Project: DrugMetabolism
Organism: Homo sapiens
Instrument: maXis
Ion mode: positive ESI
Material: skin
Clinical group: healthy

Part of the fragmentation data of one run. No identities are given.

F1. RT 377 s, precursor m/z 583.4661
89.053 18
95.080 20
133.078 17
133.099 16
149.126 20
162.128 16
189.111 24
200.149 20
203.180 19
255.140 20
258.067 20
275.269 21
283.148 20
305.244 21
395.363 100
407.369 17
409.261 24
410.272 16
411.367 30
413.376 29
424.370 18
516.499 20
533.393 17
558.005 20
580.464 18
581.059 20
581.411 60
581.458 45

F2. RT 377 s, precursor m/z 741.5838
101.089 3
117.085 9
137.101 5
175.129 9
215.144 5
247.825 6
248.156 3
267.177 3
291.216 3
302.213 3
305.872 5
306.202 3
313.205 4
337.108 4
357.207 4
438.791 5
467.300 5
503.104 3
525.356 3
525.855 3
561.366 3
612.918 3
737.549 6
737.591 4
738.514 3
738.568 4
739.571 28
741.584 100

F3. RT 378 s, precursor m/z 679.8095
81.024 5
99.074 5
108.083 5
117.086 4
186.124 4
215.138 3
233.172 3
247.827 3
302.198 3
305.871 5
337.104 48
338.110 12
365.135 100
366.139 29
378.327 3
380.242 7
381.249 3
409.267 4
438.293 5
467.314 4
467.812 3
468.313 3
496.329 4
516.339 3
525.330 3
554.379 5
641.427 3
677.448 3

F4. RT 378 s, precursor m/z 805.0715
81.024 30
87.037 43
99.076 21
101.090 36
115.073 31
117.086 100
137.104 18
157.103 19
157.115 24
175.130 58
186.121 31
214.136 23
215.143 41
233.174 78
244.162 34
264.179 24
273.185 31
331.214 19
389.249 35
445.281 18
447.289 19
503.326 27
505.331 42
563.378 27
621.421 31
679.452 18
737.508 27
801.631 19

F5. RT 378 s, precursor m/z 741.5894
87.038 3
99.076 4
101.091 7
108.082 7
115.069 6
117.086 8
166.117 4
175.129 7
186.118 4
204.155 3
273.189 3
409.268 5
433.299 4
438.281 4
438.786 4
467.808 3
496.333 4
525.845 5
554.873 5
632.927 3
687.474 3
737.497 4
737.584 4
738.508 6
738.548 5
738.585 5
739.570 21
741.586 100

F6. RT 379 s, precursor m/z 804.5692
81.024 21
87.037 17
99.075 39
101.090 27
108.081 36
115.071 24
117.086 51
118.092 24
157.119 34
175.130 100
185.114 31
186.122 36
214.134 20
215.144 33
233.175 48
243.158 18
244.164 31
273.185 22
302.206 40
331.227 27
389.254 18
447.294 24
505.332 22
561.357 20
563.379 17
621.413 21
679.454 34
737.503 19

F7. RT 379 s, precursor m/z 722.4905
99.076 6
101.091 5
108.080 9
115.071 9
117.086 24
137.102 5
157.121 7
166.124 8
175.131 22
224.174 5
233.174 14
291.216 5
325.277 6
327.076 4
421.354 8
439.203 14
440.210 5
495.262 21
496.273 7
551.326 33
552.327 9
607.392 58
608.398 14
663.452 100
664.455 81
665.460 17
685.440 20
686.437 7

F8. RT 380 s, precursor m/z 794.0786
87.038 17
99.073 26
101.092 17
108.080 56
115.070 46
117.086 75
118.090 11
137.103 49
157.118 54
159.134 11
166.124 44
175.130 94
195.147 13
204.152 45
233.172 100
262.194 34
271.190 8
291.216 33
291.720 17
292.222 9
309.228 9
320.239 18
349.260 20
367.274 17
425.311 14
465.338 8
483.352 9
541.403 11

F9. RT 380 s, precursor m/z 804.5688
99.076 39
101.090 25
108.080 32
115.070 51
117.087 100
157.099 43
157.119 27
175.130 72
185.116 36
186.122 93
215.143 94
233.174 52
244.164 63
272.180 23
273.185 69
291.214 30
302.205 40
302.706 30
331.227 52
331.727 28
387.239 23
389.253 46
447.291 32
505.334 58
563.379 34
621.424 52
679.463 38
737.500 26

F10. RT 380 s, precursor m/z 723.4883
101.089 2
108.079 2
115.069 3
117.087 7
166.124 3
175.131 4
233.175 6
291.215 2
383.142 5
439.203 10
440.212 4
495.263 25
496.271 5
497.275 2
551.327 27
552.330 12
553.332 3
607.390 48
608.393 17
609.402 5
663.454 100
664.455 39
665.462 9
685.436 20
686.432 7

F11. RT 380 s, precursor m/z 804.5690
87.038 25
101.091 33
115.069 27
117.086 96
137.103 28
157.101 26
157.119 53
175.129 98
185.113 22
186.122 56
215.145 51
233.174 61
244.164 100
273.186 73
291.212 23
302.208 54
331.227 35
360.248 27
389.253 41
445.280 22
447.293 62
448.299 25
505.333 64
563.374 47
621.416 52
679.455 43
737.500 34
800.536 24

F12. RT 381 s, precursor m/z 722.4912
87.037 3
99.076 5
108.080 6
115.068 4
117.087 7
137.104 4
175.129 5
199.165 2
233.171 5
383.137 3
439.204 11
495.266 25
496.269 8
551.328 26
552.331 15
553.333 3
607.389 44
608.390 17
609.397 3
663.453 100
664.458 46
665.464 9
685.436 11
686.436 5

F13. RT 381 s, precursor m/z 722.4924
108.079 3
117.085 9
137.104 4
175.129 5
199.168 2
233.172 6
383.143 4
439.210 10
440.197 2
495.268 25
496.270 7
551.329 33
552.330 13
607.391 53
608.394 17
609.395 6
663.454 100
664.457 45
665.459 13
666.462 3
685.435 11
686.450 3

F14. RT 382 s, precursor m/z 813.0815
101.090 41
115.073 26
157.118 20
175.133 30
186.109 19
215.140 29
235.159 20
283.265 28
302.205 40
305.873 22
313.193 38
371.240 19
389.247 34
447.301 57
467.314 22
505.343 35
525.347 23
554.372 27
563.373 35
621.414 55
640.935 22
663.458 22
679.458 61
737.490 34
738.509 25
795.555 25
809.588 34
813.079 100

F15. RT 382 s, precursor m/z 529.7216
77.052 11
84.084 8
87.037 27
100.074 12
101.089 10
108.080 75
115.070 55
117.087 100
117.956 10
123.112 9
137.102 18
143.078 9
157.116 20
166.123 30
174.120 9
175.130 61
176.131 10
192.100 9
205.202 13
233.167 26
234.181 17
264.215 8
300.260 9
349.276 12
365.138 8
464.235 10
483.342 8
516.457 9

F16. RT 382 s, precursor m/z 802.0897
99.074 35
101.091 30
115.070 37
117.085 100
157.100 32
157.116 21
175.130 59
186.122 86
215.141 42
233.172 46
244.164 71
273.185 65
291.215 28
302.209 51
331.227 35
360.249 21
389.250 44
447.296 40
503.323 21
505.336 64
563.376 42
619.401 20
621.421 55
679.459 40
737.501 43
798.612 44
799.617 21
800.535 58

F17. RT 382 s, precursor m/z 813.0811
99.074 43
115.069 52
117.086 46
157.099 57
157.117 50
175.132 50
186.123 74
197.109 44
206.132 44
233.171 61
273.185 66
302.206 60
305.871 46
389.245 86
447.287 60
467.317 43
505.333 47
525.340 41
563.373 43
583.393 71
622.421 51
679.458 57
737.507 62
795.542 58
809.613 77
810.615 43
811.581 46
813.081 100

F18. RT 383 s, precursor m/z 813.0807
101.091 13
115.070 26
117.084 18
175.131 20
198.113 13
224.166 21
233.170 14
244.159 24
247.830 16
273.184 20
302.203 28
331.230 34
409.272 16
438.285 16
447.295 40
496.329 19
505.331 19
525.856 25
563.384 33
621.424 16
679.462 31
680.455 15
737.492 22
737.523 18
795.534 19
804.560 16
809.592 23
813.083 100

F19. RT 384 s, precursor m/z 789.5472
87.037 16
99.075 21
101.091 18
108.081 35
115.071 25
117.087 51
125.079 8
137.102 31
157.119 30
159.134 9
166.125 34
175.130 83
176.135 7
195.145 9
204.152 36
231.155 7
233.173 100
262.196 42
291.216 33
291.721 9
309.227 9
320.235 13
349.257 14
367.271 7
425.314 12
483.356 8
541.396 7
785.602 8

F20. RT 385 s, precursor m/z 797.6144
87.037 15
99.076 22
101.090 14
108.081 75
115.071 23
117.087 62
137.102 47
157.120 18
159.134 13
166.124 28
175.130 100
176.137 14
195.147 22
204.153 32
224.167 10
231.152 7
233.172 69
234.175 15
262.193 29
291.215 18
291.717 8
309.227 9
349.257 14
367.269 10
425.309 25
541.388 9
795.593 18
797.615 66

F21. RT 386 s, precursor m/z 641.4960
87.038 6
109.091 3
115.070 4
137.006 6
167.177 3
171.050 4
195.141 4
215.124 3
221.123 4
221.141 3
277.212 4
283.258 3
325.194 7
351.019 3
359.042 4
391.201 3
399.341 4
411.356 4
413.197 3
425.320 3
441.279 3
557.388 5
579.147 4
638.513 4
639.316 3
639.447 4
639.505 8
641.498 100

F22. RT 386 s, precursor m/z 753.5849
108.081 3
117.087 5
137.100 5
145.096 3
159.136 3
175.125 4
205.107 2
215.146 5
217.113 3
234.181 3
234.820 3
263.103 3
273.192 2
283.178 2
302.207 4
307.262 7
331.196 3
349.274 3
389.293 4
423.363 3
554.384 4
664.465 3
679.456 3
718.239 3
751.530 10
751.570 16
751.640 3
753.584 100

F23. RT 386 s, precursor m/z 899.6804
115.069 2
117.086 6
139.108 2
166.123 4
175.128 4
176.136 3
195.144 3
207.122 3
214.132 3
233.084 3
233.174 5
234.154 2
271.206 2
283.265 3
307.222 2
307.262 16
308.269 9
311.234 2
404.719 3
663.448 3
728.182 2
815.562 6
816.059 8
816.563 4
853.573 2
896.650 2
897.670 6
899.679 100

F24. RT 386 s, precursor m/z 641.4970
122.025 4
151.103 4
165.171 3
199.167 5
204.979 4
205.121 4
215.125 3
218.008 3
283.262 6
293.087 3
299.257 3
325.196 6
325.293 4
327.076 3
337.104 6
405.002 3
408.373 4
423.357 4
466.415 4
519.092 5
520.300 3
603.544 3
618.325 4
620.912 3
639.414 5
639.470 7
639.513 8
641.496 100

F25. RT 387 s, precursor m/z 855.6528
121.100 3
127.143 3
137.095 4
175.130 8
204.152 4
213.175 3
227.199 5
233.173 8
252.188 4
283.262 14
286.150 3
290.208 4
291.221 4
307.260 19
308.264 4
318.181 4
337.120 8
452.302 3
663.453 3
847.476 3
851.693 23
852.065 4
852.564 3
852.626 3
852.697 19
853.630 16
853.710 9
855.652 100

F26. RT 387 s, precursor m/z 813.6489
99.075 8
115.062 7
157.099 8
157.117 5
175.131 8
227.184 7
233.171 6
244.170 9
248.166 6
267.179 9
281.243 5
302.209 5
307.262 8
337.101 6
377.309 5
380.246 7
409.266 6
409.773 5
447.282 8
496.324 7
505.334 5
545.369 8
699.477 5
809.612 9
809.704 8
810.600 5
811.626 46
813.640 100

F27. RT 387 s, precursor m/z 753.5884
115.071 4
135.100 3
137.103 3
141.154 3
149.062 3
157.107 3
158.108 4
175.133 6
195.054 3
213.134 3
215.142 3
216.160 3
233.176 3
253.843 3
274.047 4
313.194 3
322.728 3
337.105 5
341.209 3
397.273 3
467.311 3
505.334 5
563.372 4
594.967 3
739.596 3
751.518 7
751.565 17
753.586 100

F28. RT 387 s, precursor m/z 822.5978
87.038 21
99.075 21
108.081 16
115.070 21
117.087 66
137.102 37
157.118 11
166.124 31
175.130 100
186.122 14
193.773 10
195.145 14
204.152 34
227.197 13
231.159 10
233.172 100
262.193 38
291.216 67
291.716 15
337.105 11
349.257 11
407.297 13
425.308 21
438.289 17
764.198 11
818.606 11
820.574 18
820.924 13

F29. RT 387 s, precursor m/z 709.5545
101.086 3
115.067 3
117.086 3
137.102 3
156.145 3
163.069 2
166.124 4
209.134 3
242.223 2
268.017 3
307.265 14
308.284 2
337.109 3
365.074 2
365.137 100
366.141 18
367.146 3
380.750 2
397.395 2
569.940 2
691.582 3
706.144 6
706.470 5
706.611 6
707.102 3
707.495 19
707.543 11
709.557 79

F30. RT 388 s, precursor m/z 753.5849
108.077 4
111.077 4
115.070 8
117.087 11
137.100 5
156.093 4
157.101 5
164.108 4
185.121 4
215.145 6
307.261 8
389.241 5
399.258 4
407.327 4
409.264 5
437.289 4
438.788 4
485.848 4
496.290 5
554.422 4
612.432 4
621.418 6
632.408 5
641.942 4
729.038 4
750.635 5
751.571 36
753.586 100

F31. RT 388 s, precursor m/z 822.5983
87.040 26
99.076 39
100.080 15
101.091 31
108.080 46
115.071 65
117.086 100
137.101 49
157.118 42
159.136 24
166.124 36
173.114 22
175.130 93
176.136 18
195.147 42
204.148 45
233.174 92
262.193 49
271.199 14
291.217 86
320.238 25
349.251 16
349.758 16
367.263 13
407.300 32
425.315 19
599.428 16
657.479 15

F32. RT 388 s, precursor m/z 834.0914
115.070 32
117.086 34
157.101 19
157.115 23
175.130 32
185.112 27
186.121 28
215.142 23
233.175 24
244.168 17
264.179 24
272.178 24
273.185 27
291.219 16
302.208 34
331.206 13
389.246 18
445.281 23
447.295 21
503.321 18
505.334 23
561.362 13
563.383 16
619.399 13
621.426 38
679.463 28
796.551 15
831.617 100

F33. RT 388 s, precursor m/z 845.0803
115.069 7
117.085 9
166.121 3
215.144 3
235.162 6
244.165 4
273.184 3
307.268 8
309.272 4
331.229 3
334.225 3
447.309 4
503.312 4
505.321 4
679.452 4
737.486 4
816.069 4
835.452 3
840.666 9
841.055 3
841.617 11
842.103 4
842.578 5
842.631 14
843.085 6
843.405 4
843.578 43
845.081 100

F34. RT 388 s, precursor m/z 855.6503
99.075 4
115.070 7
133.083 7
166.122 4
190.096 4
224.171 5
227.198 5
233.171 8
234.162 3
283.260 9
284.260 4
291.229 3
294.208 3
307.259 14
308.268 4
337.123 3
338.250 4
349.263 4
557.402 4
791.676 3
851.625 5
851.691 13
852.073 3
852.708 17
853.240 3
853.633 7
853.706 9
855.652 100

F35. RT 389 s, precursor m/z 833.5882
99.076 40
101.091 24
115.069 28
117.085 42
157.101 63
159.136 26
175.129 78
185.113 46
186.119 49
214.135 25
215.143 96
233.172 51
243.154 28
244.163 59
273.184 61
302.208 53
389.253 51
445.271 27
447.298 45
448.295 25
505.327 50
563.377 39
619.403 27
621.417 48
679.462 52
737.496 35
829.559 35
831.619 100

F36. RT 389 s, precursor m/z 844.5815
99.075 2
117.092 2
175.123 3
186.124 2
206.138 2
258.161 2
264.176 2
302.207 3
307.261 2
428.781 2
503.320 2
505.331 2
559.324 2
621.421 3
737.500 3
762.004 2
777.523 2
839.608 2
840.621 4
840.749 2
841.107 2
841.540 3
841.593 4
841.642 6
842.104 5
842.231 2
842.608 12
844.582 100

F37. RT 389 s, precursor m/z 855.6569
115.071 2
117.087 3
157.117 2
166.122 4
175.130 7
191.177 3
233.172 4
283.261 7
284.263 3
291.220 4
307.263 10
308.261 2
309.269 2
349.329 2
364.245 2
378.275 2
387.288 2
415.791 2
599.422 2
851.573 3
851.698 8
852.078 2
852.577 3
852.691 8
853.641 8
853.702 5
853.765 2
855.654 100

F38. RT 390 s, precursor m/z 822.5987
87.038 15
99.075 18
101.090 27
108.081 53
115.070 27
117.086 68
118.092 8
137.102 35
157.120 23
159.134 16
166.124 35
175.130 100
195.146 23
204.152 55
215.161 9
224.168 11
233.173 90
234.177 10
262.194 54
291.215 54
291.718 14
320.238 20
349.259 34
367.266 15
407.301 16
425.310 21
483.354 12
599.434 8

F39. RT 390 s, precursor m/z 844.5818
108.083 1
115.071 2
117.086 2
180.039 1
233.174 3
307.260 2
331.224 2
337.102 1
351.269 1
387.238 1
389.242 2
447.290 1
448.286 1
505.336 2
562.368 1
563.378 2
564.380 1
621.421 1
679.459 3
680.457 1
796.526 1
840.669 3
841.088 2
841.623 4
842.105 6
842.605 6
842.816 1
844.582 100

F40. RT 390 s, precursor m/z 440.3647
135.113 8
147.069 6
149.059 8
149.131 5
163.110 7
164.148 6
181.098 10
183.109 6
187.147 8
201.161 6
229.198 7
255.208 64
256.214 12
257.226 10
269.226 9
281.233 8
284.247 9
287.198 6
329.246 6
352.672 8
353.180 8
367.335 54
368.337 9
407.335 13
425.350 7
433.113 6
438.340 6
440.364 100

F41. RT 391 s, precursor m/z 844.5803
81.026 1
115.067 1
117.085 3
157.098 1
175.129 1
186.120 2
206.142 1
215.143 1
233.176 1
234.176 2
244.164 1
273.187 2
307.257 1
331.218 2
371.248 1
445.277 1
447.289 1
505.329 1
621.422 1
679.467 1
737.505 1
834.090 1
840.659 3
841.120 2
841.641 3
842.101 9
842.615 5
844.580 100

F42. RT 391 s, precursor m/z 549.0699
79.062 6
81.061 7
87.036 14
99.060 7
99.074 10
101.089 5
108.079 56
109.086 6
115.069 17
117.086 100
118.083 15
137.103 60
157.118 11
166.122 10
173.021 5
175.131 45
204.154 9
208.128 5
233.173 36
283.043 6
291.216 14
311.280 6
322.928 6
337.108 15
367.279 14
377.183 5
494.000 5
547.412 6

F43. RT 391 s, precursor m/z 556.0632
81.025 12
99.074 13
108.081 100
117.087 58
137.102 21
156.092 15
166.127 16
175.130 32
185.087 15
186.128 25
195.149 43
195.804 15
204.155 18
215.145 27
224.166 14
233.171 17
244.163 12
291.217 17
331.198 13
397.347 15
416.328 13
447.287 15
505.344 20
552.643 33
553.441 22
553.508 17
554.401 13
554.459 20

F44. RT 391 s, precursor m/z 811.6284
99.075 4
101.090 4
108.080 6
117.088 15
137.102 4
157.120 6
166.124 4
175.129 11
186.124 4
195.145 6
215.142 3
224.169 3
227.199 3
233.173 8
244.167 3
262.191 3
283.253 4
291.207 3
307.264 13
308.267 3
380.746 3
447.299 4
505.319 3
679.458 4
795.554 6
808.686 6
809.599 6
811.625 100

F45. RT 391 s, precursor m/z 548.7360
79.058 14
87.039 18
99.075 18
101.089 9
108.080 100
109.079 8
115.070 31
116.065 6
117.086 79
137.103 76
157.118 25
158.127 8
159.141 6
166.126 38
173.114 11
175.130 64
204.149 9
215.162 7
233.173 59
234.178 8
251.185 15
271.187 5
291.216 19
337.107 10
367.267 6
425.312 7
426.316 8
483.350 6

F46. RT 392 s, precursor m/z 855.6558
99.074 2
101.089 3
108.080 6
117.084 8
137.103 3
157.117 2
159.133 3
166.124 3
173.117 2
175.129 9
195.149 3
204.149 5
231.163 3
233.178 8
283.265 3
291.221 7
292.217 3
307.259 7
308.258 3
320.237 4
463.321 2
851.575 4
851.694 7
852.568 6
852.703 7
853.069 3
853.645 14
855.655 100

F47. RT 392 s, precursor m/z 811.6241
87.037 6
99.073 7
101.090 4
115.070 7
117.086 14
137.106 4
157.119 4
159.135 3
166.124 7
175.133 7
195.143 3
215.143 3
227.200 4
233.173 7
267.174 3
273.178 3
283.267 6
307.265 8
308.270 4
447.293 3
525.347 4
563.376 3
621.426 3
679.451 2
808.691 5
809.613 5
809.687 5
811.627 100

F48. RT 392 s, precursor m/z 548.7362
87.037 22
99.073 14
101.091 12
108.081 91
115.072 17
117.086 100
118.090 13
137.103 49
157.122 19
166.124 40
175.129 63
176.136 8
195.145 13
204.154 8
233.173 30
234.180 9
289.190 5
291.217 21
293.210 5
298.346 6
309.236 6
337.107 9
407.304 5
425.306 6
426.309 6
529.494 5
541.387 7
546.422 9

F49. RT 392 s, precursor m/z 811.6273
87.039 4
99.074 3
101.089 3
108.081 6
115.069 6
117.085 14
137.105 7
157.121 4
159.136 3
166.125 5
175.131 10
186.124 3
195.802 4
204.155 3
215.148 4
224.171 3
233.173 10
267.175 4
273.196 3
283.262 7
291.217 3
307.264 12
308.269 7
447.291 4
563.379 3
808.686 7
809.609 11
811.628 100

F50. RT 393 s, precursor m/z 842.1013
117.087 21
157.100 21
166.124 12
175.128 21
233.174 21
243.152 10
244.164 11
262.712 10
273.182 18
302.204 10
337.106 10
340.231 12
360.256 14
418.272 13
436.831 10
505.339 18
563.374 14
621.431 14
679.464 17
735.473 11
737.506 11
738.485 14
834.073 11
838.628 13
839.570 20
839.645 100
840.125 19
842.107 54

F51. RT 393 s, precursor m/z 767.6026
89.056 2
117.085 2
175.132 3
199.164 2
215.147 2
227.202 5
228.202 2
275.043 2
283.262 10
291.217 2
302.209 2
307.261 16
308.269 3
370.213 2
437.355 2
442.372 2
471.332 2
748.775 2
763.422 2
764.188 9
764.531 8
764.614 2
764.668 4
764.856 7
765.178 3
765.586 8
765.686 4
767.602 100
